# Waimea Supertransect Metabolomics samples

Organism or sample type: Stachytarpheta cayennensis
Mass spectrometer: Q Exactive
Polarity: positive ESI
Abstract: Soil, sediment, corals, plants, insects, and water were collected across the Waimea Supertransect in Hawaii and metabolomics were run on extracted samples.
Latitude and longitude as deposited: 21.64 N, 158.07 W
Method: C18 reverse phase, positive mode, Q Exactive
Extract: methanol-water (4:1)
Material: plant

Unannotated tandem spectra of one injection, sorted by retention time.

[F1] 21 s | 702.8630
m=90.977 i=383 / m=158.964 i=497 / m=226.951 i=999 / m=294.938 i=41 / m=362.926 i=170 / m=430.914 i=48.

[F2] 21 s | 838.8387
m=90.977 i=302 / m=158.964 i=438 / m=226.951 i=999 / m=294.939 i=46 / m=362.926 i=275 / m=430.914 i=159 / m=498.900 i=24 / m=727.971 i=11 / m=802.019 i=10.

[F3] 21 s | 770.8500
m=90.977 i=372 / m=158.964 i=471 / m=226.951 i=999 / m=294.940 i=32 / m=308.768 i=10 / m=362.926 i=196 / m=430.913 i=89.

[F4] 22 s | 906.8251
m=90.977 i=300 / m=120.036 i=11 / m=155.052 i=11 / m=158.964 i=436 / m=226.952 i=999 / m=245.792 i=12 / m=294.941 i=31 / m=362.926 i=213 / m=418.854 i=10 / m=430.914 i=175 / m=498.902 i=27 / m=542.652 i=11 / m=557.844 i=12.

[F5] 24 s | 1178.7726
m=90.977 i=251 / m=149.823 i=35 / m=158.964 i=366 / m=226.951 i=999 / m=310.175 i=39 / m=362.928 i=179 / m=391.152 i=35 / m=430.864 i=36 / m=430.914 i=190 / m=498.902 i=72 / m=515.415 i=34 / m=566.891 i=47 / m=1132.226 i=42.

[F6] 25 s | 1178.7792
m=90.977 i=226 / m=140.019 i=32 / m=158.964 i=351 / m=203.090 i=30 / m=226.952 i=999 / m=314.858 i=35 / m=362.927 i=169 / m=430.914 i=177 / m=566.888 i=53 / m=572.198 i=39 / m=913.897 i=42 / m=946.931 i=38.

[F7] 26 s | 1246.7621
m=90.977 i=193 / m=158.964 i=272 / m=160.005 i=40 / m=187.168 i=45 / m=226.951 i=999 / m=362.928 i=130 / m=430.915 i=175 / m=566.893 i=50 / m=581.515 i=50.

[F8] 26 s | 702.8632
m=90.977 i=377 / m=158.964 i=516 / m=226.952 i=999 / m=294.939 i=49 / m=362.926 i=182 / m=430.915 i=42.

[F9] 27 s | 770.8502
m=90.977 i=346 / m=158.964 i=496 / m=226.951 i=999 / m=294.939 i=42 / m=362.926 i=183 / m=430.914 i=101.

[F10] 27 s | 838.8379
m=90.977 i=320 / m=158.964 i=391 / m=226.951 i=999 / m=294.938 i=39 / m=362.926 i=208 / m=430.914 i=155 / m=498.900 i=23.

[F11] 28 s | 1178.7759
m=90.977 i=302 / m=158.964 i=357 / m=226.951 i=999 / m=362.928 i=147 / m=430.916 i=170 / m=498.900 i=39 / m=499.556 i=38 / m=598.214 i=35 / m=695.296 i=37 / m=717.936 i=37 / m=736.159 i=37 / m=939.024 i=34 / m=956.485 i=42.

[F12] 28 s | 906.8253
m=90.977 i=328 / m=158.964 i=362 / m=226.951 i=999 / m=294.939 i=36 / m=362.926 i=203 / m=430.913 i=175 / m=498.900 i=31 / m=508.457 i=12.

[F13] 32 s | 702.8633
m=90.977 i=407 / m=158.964 i=515 / m=226.951 i=999 / m=294.939 i=42 / m=362.926 i=195 / m=430.914 i=40.

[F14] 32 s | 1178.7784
m=90.977 i=229 / m=158.964 i=365 / m=183.147 i=49 / m=186.984 i=39 / m=226.952 i=999 / m=243.138 i=44 / m=362.928 i=163 / m=430.914 i=141 / m=498.902 i=80 / m=538.433 i=40 / m=602.584 i=42 / m=684.339 i=49 / m=787.212 i=44 / m=929.701 i=47.

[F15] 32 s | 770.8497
m=90.977 i=357 / m=158.964 i=472 / m=226.952 i=999 / m=294.940 i=45 / m=362.926 i=198 / m=430.914 i=83.

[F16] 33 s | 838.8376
m=90.977 i=254 / m=158.964 i=440 / m=226.952 i=999 / m=294.938 i=39 / m=362.926 i=238 / m=430.914 i=152.

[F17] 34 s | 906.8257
m=90.977 i=290 / m=134.027 i=12 / m=158.964 i=459 / m=182.088 i=11 / m=226.952 i=999 / m=247.281 i=11 / m=294.940 i=43 / m=362.926 i=195 / m=430.914 i=176 / m=431.002 i=13 / m=498.900 i=34.

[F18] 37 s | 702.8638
m=90.977 i=404 / m=158.964 i=482 / m=226.952 i=999 / m=294.939 i=60 / m=362.926 i=195 / m=430.913 i=48.

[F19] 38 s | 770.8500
m=90.977 i=392 / m=158.964 i=488 / m=226.952 i=999 / m=294.940 i=46 / m=362.927 i=205 / m=430.915 i=87.

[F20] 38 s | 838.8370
m=90.977 i=293 / m=158.964 i=413 / m=226.951 i=999 / m=294.938 i=46 / m=362.926 i=222 / m=430.914 i=161 / m=514.008 i=29.

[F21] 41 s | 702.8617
m=90.977 i=454 / m=158.964 i=559 / m=226.951 i=999 / m=294.939 i=49 / m=362.926 i=148 / m=430.913 i=38.

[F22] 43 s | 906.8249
m=90.977 i=268 / m=158.964 i=394 / m=226.952 i=999 / m=294.939 i=29 / m=362.926 i=239 / m=430.914 i=179 / m=498.899 i=26.

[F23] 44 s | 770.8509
m=90.977 i=346 / m=158.964 i=475 / m=226.952 i=999 / m=294.940 i=39 / m=362.926 i=213 / m=363.191 i=15 / m=430.913 i=89.

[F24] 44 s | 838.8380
m=90.977 i=282 / m=158.964 i=429 / m=226.952 i=999 / m=294.938 i=44 / m=306.825 i=10 / m=362.927 i=233 / m=363.190 i=18 / m=425.136 i=11 / m=430.914 i=202 / m=453.168 i=11 / m=498.905 i=23 / m=596.757 i=11 / m=806.468 i=11.

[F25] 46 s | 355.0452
m=82.946 i=29 / m=87.978 i=43 / m=90.977 i=46 / m=93.070 i=22 / m=104.050 i=22 / m=106.066 i=25 / m=108.045 i=26 / m=153.055 i=24 / m=161.071 i=30 / m=174.103 i=26 / m=186.066 i=35 / m=200.082 i=56 / m=229.071 i=41 / m=242.092 i=38 / m=243.088 i=286 / m=244.095 i=174 / m=257.104 i=119 / m=259.119 i=680 / m=287.061 i=55 / m=305.070 i=752 / m=323.080 i=74 / m=337.177 i=144 / m=355.045 i=999.

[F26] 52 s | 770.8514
m=90.977 i=367 / m=125.878 i=13 / m=158.964 i=405 / m=186.133 i=15 / m=226.951 i=999 / m=294.940 i=38 / m=362.926 i=175 / m=363.191 i=112 / m=430.914 i=97.

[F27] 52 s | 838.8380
m=90.977 i=300 / m=91.016 i=17 / m=158.964 i=388 / m=226.951 i=999 / m=294.939 i=63 / m=362.926 i=212 / m=363.191 i=74 / m=430.914 i=142 / m=431.170 i=18 / m=443.858 i=21.

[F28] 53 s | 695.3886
m=121.962 i=15 / m=205.084 i=27 / m=207.063 i=26 / m=273.109 i=156 / m=291.120 i=124 / m=311.220 i=68 / m=341.015 i=19 / m=353.173 i=47 / m=371.183 i=529 / m=389.192 i=205 / m=477.319 i=58 / m=513.261 i=18 / m=529.596 i=19 / m=561.339 i=74 / m=570.373 i=16 / m=641.401 i=56 / m=659.413 i=999 / m=695.385 i=171.

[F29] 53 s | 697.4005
m=91.952 i=14 / m=205.084 i=53 / m=207.062 i=12 / m=273.109 i=63 / m=291.122 i=57 / m=311.220 i=41 / m=355.188 i=45 / m=371.184 i=76 / m=373.198 i=292 / m=373.241 i=21 / m=389.194 i=39 / m=391.210 i=72 / m=430.376 i=13 / m=479.332 i=89 / m=513.255 i=14 / m=561.339 i=45 / m=593.158 i=13 / m=643.418 i=72 / m=659.413 i=107 / m=661.429 i=999 / m=697.401 i=147.

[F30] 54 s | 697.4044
m=189.052 i=13 / m=191.068 i=11 / m=205.084 i=31 / m=207.064 i=24 / m=273.110 i=137 / m=291.120 i=106 / m=293.209 i=16 / m=311.219 i=65 / m=312.301 i=12 / m=355.188 i=37 / m=371.184 i=16 / m=373.198 i=453 / m=391.208 i=138 / m=391.254 i=14 / m=479.336 i=65 / m=561.342 i=64 / m=643.420 i=54 / m=659.409 i=36 / m=661.429 i=999 / m=697.402 i=169.
